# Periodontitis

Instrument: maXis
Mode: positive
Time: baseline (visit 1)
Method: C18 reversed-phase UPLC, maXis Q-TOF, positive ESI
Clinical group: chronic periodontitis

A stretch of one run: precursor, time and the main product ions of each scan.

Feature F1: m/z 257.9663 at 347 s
107.0845 347,
135.0791 125,
140.9145 124,
158.9267 137,
160.0419 143,
194.9125 137,
198.9296 879,
199.9191 189,
212.9198 189,
214.9153 125,
216.9390 422,
217.9307 193,
234.9488 1000,
235.9437 197,
236.9456 213,
250.9435 203,
252.9573 597,
254.9517 118

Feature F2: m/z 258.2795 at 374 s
124.9777 36,
158.9321 28,
171.9178 30,
198.9277 100,
200.9120 27,
212.9158 40,
214.9140 30,
216.9365 95,
217.9341 25,
234.9500 287,
235.9463 50,
236.9450 28,
239.9500 29,
240.2694 66,
250.9380 30,
252.9561 95,
256.2645 39,
258.2798 1000

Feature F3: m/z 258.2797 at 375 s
124.9781 31,
140.9190 25,
158.9252 21,
182.9871 21,
194.9056 35,
198.9277 89,
199.9213 23,
212.9129 27,
216.9407 146,
218.9254 27,
234.9492 218,
235.9480 52,
236.9433 48,
240.2660 94,
252.9509 34,
253.9440 23,
254.9568 20,
258.2797 1000

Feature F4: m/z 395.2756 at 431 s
173.9370 52,
232.9349 79,
233.9710 52,
267.1602 59,
290.8991 97,
297.8946 75,
303.9122 53,
319.8608 63,
332.3508 76,
336.8685 79,
346.8723 116,
354.2386 57,
354.8883 190,
358.8987 50,
359.8958 52,
377.8989 167,
378.8991 73,
395.2790 1000

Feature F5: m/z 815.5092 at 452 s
67.9463 59,
671.0470 59,
784.6373 61,
815.5114 1000

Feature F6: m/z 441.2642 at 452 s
168.1090 83,
215.1703 76,
299.1935 76,
301.8986 63,
346.9162 67,
359.8789 80,
362.8314 80,
366.8121 76,
386.8420 84,
388.9727 82,
394.0011 58,
404.1755 90,
407.3602 82,
414.5036 79,
416.8931 60,
438.2616 130,
438.7629 193,
441.2660 1000

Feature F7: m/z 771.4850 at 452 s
184.0703 55,
435.2230 90,
461.1545 107,
771.4856 1000

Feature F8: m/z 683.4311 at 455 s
185.0919 22,
195.0039 33,
230.1251 26,
311.2565 34,
391.1775 28,
404.8731 24,
419.2166 37,
482.7971 34,
522.7383 46,
532.7432 34,
540.7367 40,
552.7465 23,
594.7521 25,
597.3223 22,
604.7449 29,
683.4342 1000

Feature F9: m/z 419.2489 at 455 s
125.0044 81,
245.8438 73,
251.7219 72,
312.8499 71,
321.2027 105,
337.8835 70,
338.9005 73,
341.3946 71,
347.8551 71,
348.9427 72,
356.8363 68,
370.8587 100,
389.8626 104,
389.9412 67,
400.8311 67,
416.2436 220,
417.2425 115,
419.2507 1000

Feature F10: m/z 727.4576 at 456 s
200.1003 14,
337.2756 11,
359.1906 13,
391.1814 14,
622.0905 16,
641.3489 22,
642.3381 24,
656.3808 23,
687.7045 12,
725.1455 16,
727.4598 1000

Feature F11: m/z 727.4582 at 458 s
244.1411 10,
287.1431 6,
463.2538 12,
464.2777 7,
612.7816 10,
634.7366 7,
641.3504 24,
643.3917 8,
663.7239 10,
715.8477 11,
724.6827 8,
725.4319 10,
727.4609 1000

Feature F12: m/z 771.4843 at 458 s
770.6009 17,
771.3240 21,
771.4872 1000

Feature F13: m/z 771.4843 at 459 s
184.0754 45,
228.1379 17,
479.2325 12,
551.3026 11,
559.6379 19,
572.2172 15,
639.7281 14,
685.3771 17,
686.3674 10,
771.4847 1000

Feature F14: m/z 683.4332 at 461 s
244.1227 5,
271.1521 9,
597.3191 13,
683.4352 1000

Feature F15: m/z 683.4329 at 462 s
70.0591 10,
199.0986 8,
243.1215 8,
315.1727 11,
419.2238 15,
429.3184 11,
429.7512 11,
531.9364 11,
598.3162 12,
598.3720 8,
627.7673 7,
645.7142 8,
669.6820 11,
677.2582 10,
683.4349 1000

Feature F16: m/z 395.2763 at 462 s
228.1518 72,
233.8978 69,
293.8986 69,
296.8758 72,
337.8806 70,
351.3584 74,
354.8915 111,
358.1868 70,
359.8885 77,
360.8922 70,
368.8905 97,
369.3299 84,
370.9021 67,
377.9025 197,
378.8984 87,
379.8953 69,
393.3090 72,
395.2769 1000

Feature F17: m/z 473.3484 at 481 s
112.0290 125,
131.0054 90,
217.1274 112,
223.0492 213,
267.1673 61,
285.1716 86,
303.1824 120,
322.2286 1000,
322.7283 841,
323.2266 104,
324.2234 59,
325.2258 72,
359.2084 134,
360.2168 63,
377.2155 77,
410.1697 55,
428.6700 61,
473.3524 278

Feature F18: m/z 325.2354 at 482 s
112.9907 42,
131.0041 135,
149.0139 25,
217.1323 34,
220.0607 30,
263.8819 30,
267.1650 79,
268.1678 53,
285.1787 33,
286.1781 59,
287.2549 29,
290.8967 44,
303.1849 39,
304.1867 28,
322.2288 36,
322.7272 87,
323.2264 64,
325.2363 1000

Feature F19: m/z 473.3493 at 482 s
112.0303 80,
123.1175 79,
189.1112 78,
217.1268 273,
223.0504 134,
267.1605 69,
268.1580 68,
285.1693 130,
285.2404 142,
303.1848 95,
322.2274 1000,
322.7297 574,
323.2324 132,
359.2111 112,
415.1286 72,
419.6928 78,
471.7447 62,
473.3514 244

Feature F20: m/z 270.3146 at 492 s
122.0604 81,
134.9412 65,
149.0107 81,
155.9351 84,
158.9251 123,
175.9700 85,
194.9043 135,
218.9580 95,
220.9284 87,
221.9217 85,
222.9578 105,
224.9112 75,
230.9340 55,
234.9544 84,
237.9325 101,
258.9096 88,
270.3156 1000

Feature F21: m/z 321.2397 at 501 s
155.1809 79,
205.9239 133,
216.8917 80,
223.9313 156,
232.9364 131,
234.8593 83,
243.8801 86,
245.8738 149,
254.8868 103,
263.8837 80,
266.2499 79,
270.1810 76,
281.8915 138,
290.8972 180,
291.1126 75,
291.8967 180,
299.9016 88,
321.2391 1000

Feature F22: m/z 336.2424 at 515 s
131.0003 730,
258.9023 397,
260.9233 556,
271.0060 516,
272.8913 381,
276.9048 714,
278.9077 1000,
289.8962 492,
294.9146 976,
295.9255 651,
299.9179 548,
306.9968 492,
312.9282 587,
314.9275 436,
315.9075 556,
316.2292 460,
317.9346 794,
332.9424 421

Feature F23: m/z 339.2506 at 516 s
168.0880 76,
205.0469 79,
212.9237 81,
224.9088 73,
235.8633 73,
237.8649 97,
269.8381 77,
269.9100 73,
269.9361 88,
279.9022 100,
282.9194 72,
288.8993 89,
292.9159 73,
296.8822 72,
296.9092 113,
297.9008 104,
315.1652 86,
339.2479 1000

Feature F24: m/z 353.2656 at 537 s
131.0032 136,
194.9146 92,
212.9203 89,
218.8846 69,
223.0142 65,
223.0545 70,
248.9322 76,
250.8639 67,
300.0786 92,
311.9185 65,
313.1977 113,
314.2092 68,
329.8881 76,
331.2204 77,
342.9196 96,
350.7576 86,
351.2656 74,
353.2671 1000

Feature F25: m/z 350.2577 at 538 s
112.0283 180,
121.0346 45,
131.0010 65,
149.0106 17,
190.9898 18,
223.0498 55,
231.1420 173,
232.1468 22,
241.0573 15,
295.1937 74,
296.1918 22,
313.2049 49,
314.2034 13,
314.2819 16,
331.2137 40,
332.2191 17,
344.1597 13,
350.2583 1000

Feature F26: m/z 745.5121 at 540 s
184.0740 159,
295.1950 664,
296.2008 132,
313.2060 915,
314.2092 217,
331.2155 694,
332.2196 228,
369.2315 186,
370.2332 75,
387.2390 161,
388.2384 74,
415.2368 1000,
416.2416 224,
417.2420 68,
433.2446 92,
699.5090 332,
700.5065 122,
745.5079 315

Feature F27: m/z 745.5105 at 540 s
184.0713 109,
295.1960 544,
296.1969 146,
313.2054 771,
314.2099 141,
331.2169 642,
332.2234 203,
369.2336 188,
387.2399 165,
415.2356 1000,
416.2405 152,
417.2433 72,
433.2565 136,
535.3525 97,
699.5091 380,
700.5079 108,
701.5121 70,
745.5125 429

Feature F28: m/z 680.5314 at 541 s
112.0272 39,
231.1439 183,
350.2588 266,
350.7604 129,
351.2617 41,
353.2674 1000,
354.2700 148,
515.3970 256,
515.8971 158,
516.4034 71,
516.9007 21

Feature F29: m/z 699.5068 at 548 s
135.0128 188,
239.2421 121,
335.2276 299,
350.2548 121,
369.2379 232,
369.7386 104,
370.2932 111,
370.8735 116,
373.2408 359,
374.2423 128,
534.8636 112,
536.3638 133,
537.3756 141,
538.3931 93,
539.3935 114,
685.5047 1000,
686.5074 288,
696.4211 105

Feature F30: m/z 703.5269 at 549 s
135.0104 386,
191.0399 125,
239.2370 187,
313.2706 150,
335.2244 437,
373.2393 479,
374.2390 144,
375.2517 169,
391.2459 117,
447.2743 173,
536.8711 105,
538.4102 142,
564.5338 225,
566.5555 221,
685.5109 1000,
686.5097 607,
687.5120 282,
688.5071 117
